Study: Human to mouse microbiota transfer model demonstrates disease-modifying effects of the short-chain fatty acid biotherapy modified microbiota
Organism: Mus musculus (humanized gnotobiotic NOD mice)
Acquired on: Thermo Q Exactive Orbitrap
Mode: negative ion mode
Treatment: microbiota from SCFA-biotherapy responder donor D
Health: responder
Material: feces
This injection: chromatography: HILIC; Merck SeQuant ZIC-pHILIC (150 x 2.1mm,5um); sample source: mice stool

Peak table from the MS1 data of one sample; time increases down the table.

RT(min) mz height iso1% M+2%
0.57 106.0409 9.2e5 6 -
0.87 106.0409 1.0e6 6 -
1.96 106.0409 1.6e6 5 -
2.02 109.0406 3.1e5 - -
2.92 713.4731 2.8e5 35 44
2.94 487.3052 8.3e5 30 35
3.06 923.5047 4.4e5 42 -
3.06 448.2419 3.5e5 - -
3.06 313.7190 2.7e5 - -
3.08 865.4995 1.5e6 - -
3.08 666.0592 1.5e6 - -
3.08 738.5077 1.4e6 - -
3.08 714.5083 7.9e5 45 28
3.08 460.3474 3.6e5 - -
3.08 454.3648 3.0e5 - -
3.08 462.7571 2.5e5 - -
3.09 495.3493 1.3e6 - -
3.09 727.4934 4.7e5 - -
3.09 482.3356 3.8e5 - -
3.09 528.3073 3.6e5 - -
3.09 314.2247 3.4e5 - -
3.09 669.4526 2.8e5 - -
3.09 739.5863 2.6e5 - -
3.09 387.1561 2.6e5 - -
3.09 436.2405 2.5e5 - -
3.11 461.2486 2.0e6 35 -
3.11 616.4615 1.8e6 - -
3.11 602.4451 7.5e5 58 -
3.11 558.4596 7.3e5 - -
3.11 465.2782 7.2e5 - -
3.11 740.5173 4.7e5 - -
3.11 776.5140 3.7e5 - -
3.11 817.5062 3.1e5 - -
3.13 575.4667 2.3e6 39 -
3.13 552.4634 1.6e6 - -
3.13 577.4825 1.2e6 - -
3.13 667.0615 7.5e5 - -
3.13 509.7498 5.7e5 - -
3.13 464.2922 5.4e5 - -
3.13 551.4682 3.0e5 - -
